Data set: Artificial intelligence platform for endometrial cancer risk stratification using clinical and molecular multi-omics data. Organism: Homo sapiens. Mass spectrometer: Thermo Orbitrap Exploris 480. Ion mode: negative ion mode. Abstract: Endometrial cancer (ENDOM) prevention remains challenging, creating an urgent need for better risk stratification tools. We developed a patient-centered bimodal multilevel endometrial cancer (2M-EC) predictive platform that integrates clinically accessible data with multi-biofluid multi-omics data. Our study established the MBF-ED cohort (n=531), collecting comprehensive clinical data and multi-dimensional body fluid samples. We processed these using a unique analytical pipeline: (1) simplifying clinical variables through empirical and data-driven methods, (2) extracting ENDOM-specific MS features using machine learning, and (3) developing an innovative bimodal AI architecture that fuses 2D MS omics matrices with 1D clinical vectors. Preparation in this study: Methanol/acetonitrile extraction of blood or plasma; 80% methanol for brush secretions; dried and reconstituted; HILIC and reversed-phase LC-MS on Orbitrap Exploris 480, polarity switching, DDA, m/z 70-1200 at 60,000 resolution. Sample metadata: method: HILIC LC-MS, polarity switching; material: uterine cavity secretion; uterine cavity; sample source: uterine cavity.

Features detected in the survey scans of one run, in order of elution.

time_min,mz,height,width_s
6.45,116.072,1.1e6,7
6.45,484.733,5.2e5,4
6.46,211.084,9.8e5,6
6.46,302.076,4.4e5,2
6.46,331.072,3.7e5,5
6.47,103.004,2.4e6,5
6.47,113.035,4.0e5,2
6.47,246.013,3.9e5,6
6.47,230.067,3.3e5,15
6.48,243.039,1.5e6,7
6.48,280.995,1.1e6,7
6.48,647.215,1.1e6,5
6.48,404.999,5.9e5,6
6.48,189.088,4.4e5,7
6.48,125.036,3.5e5,8
6.48,378.971,2.9e5,6
6.48,965.941,2.8e5,5
6.48,265.021,2.7e5,12
6.48,528.204,2.6e5,6
6.50,141.017,2.2e6,6
6.50,103.040,1.2e6,11
6.50,101.024,1.1e6,5
6.50,146.059,7.0e5,7
6.50,101.072,6.6e5,7
6.50,367.043,4.3e5,7
6.50,291.121,2.7e5,7
6.51,88.040,3.5e6,4
6.51,103.004,2.7e6,7
6.51,129.019,1.5e6,5
6.51,315.071,1.4e6,6
6.51,241.093,4.3e5,9
6.51,84.045,3.6e5,7
6.51,82.030,2.7e5,6
6.52,288.060,1.5e6,7
6.52,113.036,1.4e6,7
6.52,299.097,7.1e5,7
6.52,311.075,5.2e5,5
6.53,130.051,2.1e6,5
6.53,396.022,3.1e5,5
6.54,88.040,3.6e6,3
6.54,114.020,1.9e6,5
6.54,109.041,1.0e6,9
6.54,156.030,6.0e5,5
6.54,318.059,3.0e5,16
6.54,85.029,2.8e5,9
6.55,75.009,1.1e6,7
6.55,257.078,7.5e5,5
6.55,154.053,6.8e5,7
6.55,168.078,5.7e5,8
6.55,376.043,3.8e5,7
6.55,323.117,3.8e5,9
6.55,154.073,2.7e5,9
6.56,380.059,1.1e6,10
6.56,572.080,4.0e5,5
6.56,777.882,3.5e5,4
6.56,727.399,3.0e5,5
6.57,141.017,2.2e6,4
6.57,116.072,1.1e6,3
6.57,324.072,4.5e5,7
6.57,217.119,3.4e5,7
6.58,93.046,3.4e6,3
6.58,110.072,1.9e6,7
6.58,155.059,1.2e6,10
6.58,122.025,9.9e5,5
6.58,81.046,4.6e5,10
6.58,253.050,3.0e5,5
6.58,413.999,2.9e5,6
6.59,347.087,2.5e6,5
6.59,192.018,1.5e6,7
6.59,297.060,1.1e6,5
6.59,101.024,9.2e5,5
6.59,136.052,6.2e5,9
6.59,267.072,4.5e5,7
6.59,435.199,3.4e5,4
6.59,289.995,2.9e5,5
6.59,247.034,2.9e5,4
6.61,137.036,1.6e6,10
6.61,103.040,1.1e6,19
6.61,78.959,7.0e5,8
6.61,269.982,6.2e5,9
6.61,108.057,4.1e5,9
6.61,422.999,2.8e5,4
6.62,75.009,1.1e6,3
6.62,243.062,6.2e5,5
6.62,154.069,5.5e5,9
6.62,135.980,3.1e5,9
6.63,331.114,3.9e6,3
6.63,322.113,3.0e6,9
6.63,281.087,2.0e6,4
6.63,115.004,1.1e6,5
6.63,272.086,9.7e5,9
6.63,316.039,4.4e5,3
6.63,231.060,4.1e5,3
6.63,633.086,3.9e5,4
6.63,96.970,3.4e5,7
6.63,274.021,3.1e5,5
6.65,167.044,1.7e6,5
6.65,116.928,1.3e6,3
6.65,239.040,1.1e6,4
6.65,383.114,6.8e5,5
6.65,230.039,5.1e5,3
6.65,262.955,3.8e5,3
6.65,181.073,2.6e5,4
6.66,110.072,1.3e6,3
6.66,194.906,9.5e5,2
6.66,114.056,5.0e5,5
6.66,117.929,3.8e5,2
6.66,78.918,3.4e5,4
6.66,80.917,3.0e5,3
6.66,100.934,2.9e5,2
6.67,134.047,2.6e6,3
6.67,172.958,2.1e6,2
6.67,196.994,7.3e5,2
6.67,184.002,6.2e5,3
6.67,402.039,4.2e5,4
6.67,442.992,3.1e5,3
6.68,359.045,3.0e6,5
6.68,119.017,1.4e6,4
6.68,441.048,1.2e6,5
6.68,266.005,1.2e6,5
6.68,523.051,1.0e6,4
6.68,372.026,8.9e5,5
6.68,100.040,7.5e5,5
6.68,508.964,7.3e5,7
6.68,309.068,6.9e5,6
6.68,699.981,6.0e5,5
6.68,348.008,5.3e5,5
6.68,166.984,3.7e5,3
6.68,470.152,3.0e5,3
6.69,176.044,3.8e6,10
6.69,186.038,2.5e6,5
6.69,340.050,1.8e6,8
6.69,454.029,1.1e6,4
6.69,337.063,1.1e6,4
6.69,1035.979,1.0e6,5
6.69,315.081,1.0e6,5
6.69,512.014,9.1e5,5
6.69,594.017,6.8e5,5
6.69,430.011,6.6e5,4
6.69,268.041,2.8e5,3
6.71,258.047,3.3e6,7
6.71,171.027,1.8e6,16
6.71,602.004,1.7e6,5
6.71,422.053,1.3e6,9
6.71,618.035,1.2e6,3
6.71,290.023,1.0e6,5
6.71,391.071,9.8e5,7
6.71,520.001,9.3e5,4
6.71,682.482,8.5e5,6
6.71,473.074,8.1e5,11
6.71,953.977,7.8e5,5
6.71,432.047,6.9e5,8
6.71,102.020,5.3e5,6
6.71,350.044,5.2e5,9
6.71,200.054,5.0e5,6
6.71,426.961,4.6e5,7
6.71,140.033,4.6e5,3
6.71,236.999,4.2e5,5
6.71,331.050,4.2e5,7
6.72,848.013,4.0e6,5
6.72,930.016,2.3e6,5
6.72,824.051,2.0e6,4
6.72,536.032,1.9e6,5
6.72,605.054,1.3e6,4
6.72,723.484,1.3e6,5
6.72,887.490,1.0e6,5
6.72,687.056,9.4e5,4
6.72,769.059,7.7e5,4
6.72,875.024,6.8e5,4
6.72,752.506,6.7e5,3
6.72,781.983,6.4e5,5
6.72,249.047,6.0e5,13
6.72,764.985,5.8e5,5
6.72,629.500,4.9e5,3
6.72,871.975,4.6e5,4
6.72,670.502,4.5e5,4
6.73,684.007,3.9e6,5
6.73,403.000,3.0e6,18
6.73,228.049,2.9e6,5
6.73,1012.018,1.5e6,5
6.73,764.484,1.3e6,4
6.73,805.486,1.1e6,4
6.73,711.503,1.0e6,4
6.73,858.468,9.9e5,5
6.73,940.472,9.7e5,4
6.73,1094.021,8.5e5,4
6.73,504.056,8.2e5,10
6.73,846.488,8.2e5,4
6.73,1022.476,7.6e5,6
6.73,355.995,5.3e5,8
6.73,82.003,4.9e5,5
6.73,337.236,3.1e5,4
6.74,485.003,3.7e6,15
6.74,918.979,1.6e6,12
6.74,817.467,8.4e5,4
6.74,209.004,7.4e5,17
6.74,586.059,6.6e5,9
6.74,514.050,6.0e5,9
6.74,952.453,5.6e5,6
6.74,524.995,4.3e5,9
